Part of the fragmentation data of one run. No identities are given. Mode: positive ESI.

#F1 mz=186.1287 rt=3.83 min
strong (>30%): 163.1139 186.1300 181.1257
medium (5-30%): 145.1056 169.1196 164.1161 177.0190 146.1047 115.0520
weak (<5%): 125.0607 168.1140 107.0493 181.0191 182.1263

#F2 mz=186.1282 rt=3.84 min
strong (>30%): 163.1161 186.1301
medium (5-30%): 181.1271 164.1129 99.0569 145.1011
weak (<5%): 77.0063

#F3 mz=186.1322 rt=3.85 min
strong (>30%): 186.1293 163.1152 181.1248 145.1055
medium (5-30%): 164.1142 181.9751 124.0911 99.0599 104.0572 182.1294 107.0557 113.0233 161.0872 162.0067 127.0915

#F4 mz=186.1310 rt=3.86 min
strong (>30%): 163.1135 186.1308 181.1261
medium (5-30%): 164.1152 182.1260 127.0893 145.0974 144.0950 165.1087
weak (<5%): 89.0444 146.1124

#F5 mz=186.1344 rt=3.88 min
strong (>30%): 163.1142 186.1322
medium (5-30%): 181.1232 164.1153 127.0913 145.1014 149.0944 181.9696 182.1371
weak (<5%): 97.0471 128.0942

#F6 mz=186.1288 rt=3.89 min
strong (>30%): 163.1141 186.1285
medium (5-30%): 181.1250 145.1035 127.0948 182.1264 85.0621 145.9424
weak (<5%): 75.0251 170.0519

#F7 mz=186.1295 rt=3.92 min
strong (>30%): 163.1134 186.1300 181.1221
medium (5-30%): 145.1001 139.1131 127.0913 100.0655
weak (<5%): 121.0457 109.0581 164.0567

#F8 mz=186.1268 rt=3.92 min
strong (>30%): 163.1158 186.1298 181.1253 145.1025
medium (5-30%): 164.1138 121.0685 127.0936 99.0813 137.1317 182.1284 167.1110
weak (<5%): 165.1064

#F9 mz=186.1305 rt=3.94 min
strong (>30%): 163.1144 186.1300 181.1237
medium (5-30%): 164.1177 127.0924 108.0578 128.1028
weak (<5%): 181.9577

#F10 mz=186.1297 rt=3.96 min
strong (>30%): 163.1145 186.1304
medium (5-30%): 181.1239 167.1060 164.1158 145.1029
weak (<5%): 75.0244 97.9928 80.0197 127.0997 89.0402

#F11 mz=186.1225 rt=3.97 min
strong (>30%): 163.1147
medium (5-30%): 181.1245 145.1026 127.0954 93.0384 182.1237 164.1183 145.9285
weak (<5%): 135.0842 169.0693

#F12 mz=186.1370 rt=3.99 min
strong (>30%): 163.1143 181.1265
medium (5-30%): 145.1013 164.1170 79.0237 144.9561
weak (<5%): 97.0480 182.1225 127.0908 103.0574 177.0208

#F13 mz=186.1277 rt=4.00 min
strong (>30%): 163.1142 186.1304 181.1241
medium (5-30%): 145.1048 164.1234 127.0944 99.0659 181.0128 161.0978 163.0007 77.0064
weak (<5%): 121.0455 107.0495

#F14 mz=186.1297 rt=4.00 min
strong (>30%): 163.1143 186.1312 181.1240
medium (5-30%): 127.0929 145.1048 164.1201 89.0406
weak (<5%): 177.0252

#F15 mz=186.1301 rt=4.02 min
strong (>30%): 163.1146 186.1301 181.1228
medium (5-30%): 145.1042 164.1170 79.0195 127.0945 107.0520 89.0447 135.0864 75.0247 165.1134
weak (<5%): 127.0737 182.1240 97.0298 184.1252

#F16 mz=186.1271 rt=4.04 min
strong (>30%): 163.1144 181.1258
medium (5-30%): 164.1167
weak (<5%): 145.0997

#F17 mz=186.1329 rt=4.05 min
strong (>30%): 163.1151 186.1297 181.1242
medium (5-30%): 164.1193 145.1049 107.0533
weak (<5%): 86.0588 182.1271 99.0641

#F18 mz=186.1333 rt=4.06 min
strong (>30%): 163.1144
medium (5-30%): 181.1266 127.0935 145.1036 182.1252 183.1224 93.0363
weak (<5%): 121.0711 164.1088

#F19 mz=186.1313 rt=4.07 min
strong (>30%): 163.1165 186.1311 181.1247
medium (5-30%): 164.1240 145.1054 182.1260

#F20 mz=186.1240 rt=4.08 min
strong (>30%): 163.1140
medium (5-30%): 181.1229 182.1255 127.0945 145.1034

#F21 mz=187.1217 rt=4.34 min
strong (>30%): 187.1190 163.1191
medium (5-30%): 181.9716 177.0156 127.0939 120.9809 180.0193 181.1100 164.1136

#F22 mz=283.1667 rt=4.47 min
strong (>30%): 107.0506 189.1259 259.0842
medium (5-30%): 191.1811 113.1005 108.0474 225.1020 179.1061 265.1495 281.1074 177.0180 177.0495

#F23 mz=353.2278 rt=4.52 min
strong (>30%): 353.2289
medium (5-30%): 291.1557 311.1823 293.0771 331.3131 351.2089 99.0484 233.0931 193.1355 235.9995 349.9373 335.2505
weak (<5%): 349.0331

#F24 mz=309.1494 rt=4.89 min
strong (>30%): 309.1453
medium (5-30%): 161.0588 193.0626 166.0773 281.1465 162.0649 115.0497 170.1164 259.0976 267.0989 117.0883 151.0746 202.0990 208.1367 191.1035 170.0695 208.0789 249.1521

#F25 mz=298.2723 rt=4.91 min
strong (>30%): 280.2655 298.2689
medium (5-30%): 192.1428 233.0842 278.2427 260.2385 251.2054 296.2624 197.1866 173.0726 238.0090 275.2561
weak (<5%): 250.2522

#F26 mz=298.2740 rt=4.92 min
strong (>30%): 298.2701 280.2624 281.2672
medium (5-30%): 162.1298 255.0709 239.0834 250.2532 174.0716 279.2364 197.1835 254.1505 263.2297 262.2507 263.2519

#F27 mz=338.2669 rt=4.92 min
strong (>30%): 336.2206 318.9997 167.0257 257.2419 275.2457 125.0329 319.1570

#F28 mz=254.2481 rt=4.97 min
strong (>30%): 254.2451
medium (5-30%): 212.0175 127.0451 84.9595 213.1853 173.1206

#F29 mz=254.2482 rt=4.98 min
strong (>30%): 254.2502
medium (5-30%): 224.2346 235.2160 248.0025 227.1247 119.1179 167.0811 131.0676 237.2215 238.1510 237.1333

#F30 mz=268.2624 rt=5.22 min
strong (>30%): 268.2660
medium (5-30%): 181.0878 97.1011 211.1397 257.8901 238.2542 210.9092

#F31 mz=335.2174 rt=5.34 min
strong (>30%): 335.2221
medium (5-30%): 331.2206 319.2406 203.1039 319.3253 174.1302 333.2386 277.1039
weak (<5%): 295.1803 233.1470

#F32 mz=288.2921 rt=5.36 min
strong (>30%): 288.2901 270.2830
medium (5-30%): 226.0306 123.1247 80.9468 241.2838 271.2816

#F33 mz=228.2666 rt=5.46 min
strong (>30%): 228.2687
medium (5-30%): 205.0089

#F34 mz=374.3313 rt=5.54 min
strong (>30%): 374.3264 255.2308
medium (5-30%): 256.2366

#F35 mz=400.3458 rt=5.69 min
strong (>30%): 400.3400 281.2473
medium (5-30%): 282.2469 296.2983 95.0881 371.9747
weak (<5%): 257.1494 227.0572 275.1580 398.0856 263.2380 385.2161 298.1308 283.2550 328.0831 373.1458

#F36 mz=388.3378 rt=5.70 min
strong (>30%): 269.2500 388.3416
medium (5-30%): 270.2500 140.0826 358.0731 177.1007 199.0941 386.3130 183.0835
weak (<5%): 227.1153 329.1100 206.1650

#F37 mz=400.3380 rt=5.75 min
strong (>30%): 400.3419 281.2471
medium (5-30%): 282.2508 355.1482
weak (<5%): 296.2991 297.2986 161.0942 95.0879 256.7132 177.9682 337.1346 202.1008

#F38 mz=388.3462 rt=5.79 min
strong (>30%): 388.3417 269.2476 270.2497
medium (5-30%): 385.1702 148.0403 326.1654 367.1553 331.2043 279.1606 353.2598
weak (<5%): 271.2494 373.2599 342.1427 369.1701 355.2509

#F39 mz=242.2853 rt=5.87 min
strong (>30%): 242.2841
medium (5-30%): 188.1476 184.0769 214.1621

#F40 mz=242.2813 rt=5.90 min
strong (>30%): 242.2813
medium (5-30%): 151.0713 225.2201 128.1244 218.0425 98.9833 164.1139 216.9892

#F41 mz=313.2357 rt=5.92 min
strong (>30%): 313.2339
medium (5-30%): 177.1254 131.0862 235.2443 271.2701 241.1302

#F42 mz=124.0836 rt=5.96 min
strong (>30%): 124.0875
medium (5-30%): 93.0178

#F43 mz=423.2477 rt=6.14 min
strong (>30%): 198.9898
medium (5-30%): 200.9850 199.9877 123.0805 366.9978 113.1310 263.0934 349.2969 381.1382 101.0710 217.0041 339.1515
weak (<5%): 331.1985 122.0202 421.2299

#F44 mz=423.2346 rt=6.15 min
strong (>30%): 198.9933 180.9778
medium (5-30%): 298.2013 101.0210 162.9635 417.1388 301.1787 301.2178 200.9871 217.0144 169.0364 311.1131 421.2177 169.1077 321.1485 263.2766 219.0002 404.2557

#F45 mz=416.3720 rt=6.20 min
strong (>30%): 297.2794 298.2786
medium (5-30%): 414.3584 309.2865 121.1058 109.1047 197.0461 226.1017 352.9713 315.2724 300.1078 267.0381 373.1555 387.1638 132.1095 179.1452 281.2457

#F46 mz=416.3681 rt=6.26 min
strong (>30%): 297.2776 416.3681
medium (5-30%): 414.3557 298.2822 125.0919 228.0691 111.1174
weak (<5%): 401.2874 414.2279 311.2800

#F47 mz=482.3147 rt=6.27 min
strong (>30%): 482.3139 283.2594
medium (5-30%): 284.2705 310.3152 448.2299 413.1933 428.3901 239.1607 380.3191 424.1755 468.2889 227.1399 181.0849 445.3731 231.1242 89.0605
weak (<5%): 222.1382 387.2022

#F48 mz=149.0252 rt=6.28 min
strong (>30%): 149.0225
medium (5-30%): 121.0236 144.9844

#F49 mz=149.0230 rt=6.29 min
strong (>30%): 149.0215
medium (5-30%): 91.0587 101.9620

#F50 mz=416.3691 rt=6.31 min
strong (>30%): 416.3721 283.2617 297.2767
medium (5-30%): 284.2642
weak (<5%): 301.1509 413.1863 311.2869 331.2935 205.1171 302.1366 298.2640 414.1854 245.0691

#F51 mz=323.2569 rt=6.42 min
strong (>30%): 323.2547
medium (5-30%): 265.2564 321.1709 304.2527 129.1285 243.0484
weak (<5%): 283.2543 321.7253 235.1366

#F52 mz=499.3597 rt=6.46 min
strong (>30%): 499.3592
medium (5-30%): 421.3551 497.3812 231.0528 235.1399 293.1940 420.1928 482.3582 217.1080 441.3187 189.0760 239.1404
weak (<5%): 495.9204 281.2432 363.2734 265.0944 353.1797 177.1145

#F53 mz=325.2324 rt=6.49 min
strong (>30%): 285.2246 323.1473 285.2814 268.0755 126.1350

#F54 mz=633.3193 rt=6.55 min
strong (>30%): 633.3282
medium (5-30%): 513.3749
weak (<5%): 177.1103 269.1667 553.4245 288.2237 529.3754 253.1354 269.2499 631.4411 317.1678 283.1912 285.0415 514.3823 201.1545 487.1698 137.1270 443.2960

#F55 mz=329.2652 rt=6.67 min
strong (>30%): 237.2207
medium (5-30%): 163.1496 311.2581 329.2649 177.1612 219.2140 293.2239 95.0883 271.2346 312.2670 124.0877 281.1864 135.1197 191.1102 149.1336 238.2279 240.1366 207.1189

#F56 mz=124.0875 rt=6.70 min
strong (>30%): 124.0871
weak (<5%): 97.0781

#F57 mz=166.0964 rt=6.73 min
strong (>30%): 166.0962
medium (5-30%): 84.9579 125.0717 124.0846 125.9832

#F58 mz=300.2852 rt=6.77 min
strong (>30%): 281.2487 140.1155 239.2314 257.2518 283.2600 163.1452
medium (5-30%): 133.0957 284.2715 86.9168

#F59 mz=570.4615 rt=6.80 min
strong (>30%): 371.2262 570.4628 133.0849 177.1098 509.2410
medium (5-30%): 554.4360 553.4552 323.2689 309.2928 213.1492 161.1334 372.2245 327.1980 395.2989 359.2610 537.3573 375.2670 265.1430

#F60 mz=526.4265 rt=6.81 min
strong (>30%): 526.4318 327.2004
medium (5-30%): 133.0856 510.4105 328.2079 265.2516 509.3966 177.1110 160.0222 195.1219 123.0804 447.2697 422.1875 167.1054
weak (<5%): 423.0604 134.0887 323.2812 329.2170

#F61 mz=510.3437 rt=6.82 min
strong (>30%): 311.2940 327.2038
medium (5-30%): 328.2011 376.2770 301.1456 507.3714 312.3079 239.1471 133.0883 365.2421 89.0602 468.3766 210.1581 405.2417 495.3640 431.3635 289.1931 295.2386

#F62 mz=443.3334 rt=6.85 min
strong (>30%): 443.3318
medium (5-30%): 311.2914 441.2241
weak (<5%): 240.1018 287.0770 306.0342 427.3544 338.3224 197.0753 409.1978 425.3081 261.1922 377.2702 407.3305 410.3030 313.2886 381.3175 195.1775

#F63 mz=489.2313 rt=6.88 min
strong (>30%): 105.0700 249.1137
medium (5-30%): 489.2265 487.3563 103.0532 263.0910 247.0951 369.1652 106.0786 129.0531 229.1528 293.1012 119.0510 206.1015 383.1528 294.1072 163.0708 171.0807

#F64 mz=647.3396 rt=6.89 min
strong (>30%): 647.3342
medium (5-30%): 527.3947 645.3833
weak (<5%): 479.3242 239.1763 645.4351 391.2741 265.1088 123.1155 567.4249 271.1686 528.4000 440.3817 137.0574 241.0863 275.2110 243.1148 317.3046

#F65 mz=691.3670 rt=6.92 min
strong (>30%): 691.3668
medium (5-30%): 571.4186 572.4207 391.2813
weak (<5%): 487.3595 689.3767 239.0798 393.3076 590.4337 611.4968 527.3948 587.4152 219.0543 213.1027 347.2448 347.2622 184.0732 107.9711

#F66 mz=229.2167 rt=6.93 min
strong (>30%): 229.2137
medium (5-30%): 103.0753 213.1151
weak (<5%): 111.0799 173.1476 193.1932

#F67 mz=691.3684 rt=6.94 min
strong (>30%): 691.3682
medium (5-30%): 571.4203 572.4305
weak (<5%): 590.4438 191.0734 611.4748 108.0932 89.0547 179.0850 393.1933 259.1351 262.0990 318.1524 161.1329 286.1601 481.3668 523.9342 239.0897

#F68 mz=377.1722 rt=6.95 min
strong (>30%): 377.1717
medium (5-30%): 195.1187 90.0616 356.1826 127.1498 284.2371 361.2970 335.1903 105.0311 375.2373 199.0756
weak (<5%): 291.1275 178.1237 325.2357

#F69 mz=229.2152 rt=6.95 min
strong (>30%): 193.1588 91.0520 87.0460 149.0829 97.1019 211.1341 111.0757

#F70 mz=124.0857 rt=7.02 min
strong (>30%): 124.0866
medium (5-30%): 124.0358 123.0783

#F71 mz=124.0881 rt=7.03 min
strong (>30%): 124.0859
medium (5-30%): 123.0899 124.0381 123.1165

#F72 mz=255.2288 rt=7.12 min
strong (>30%): 237.2201 255.2320 163.1469 219.2119 238.2234 137.1306
medium (5-30%): 97.1010 196.1778 135.1181 111.0829 171.1367 213.1941 107.0842 182.1551 125.0951 95.0821 214.1859 195.1698

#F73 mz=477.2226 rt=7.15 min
strong (>30%): 477.2289
medium (5-30%): 389.1669 419.2284 307.1058 363.1633 364.1770 251.0460 280.0667 252.0540 111.1146 475.2971 279.0571 383.3210 107.0664 89.0557 283.1752 301.1343
weak (<5%): 265.1199

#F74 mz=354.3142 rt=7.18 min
strong (>30%): 354.3167 331.3019
medium (5-30%): 332.3109 313.2942 147.0789 240.1206 245.2304 99.0633 285.2554 158.9882 295.2828 337.1710 179.1821 211.1541 350.3292 259.2272 251.2713 145.0644

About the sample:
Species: Homo sapiens
Instrument: maXis
Preparation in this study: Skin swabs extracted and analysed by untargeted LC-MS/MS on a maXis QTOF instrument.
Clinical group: psoriasis
Material: skin swab
Title: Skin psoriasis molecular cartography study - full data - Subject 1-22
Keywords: Skin, Psoriasis
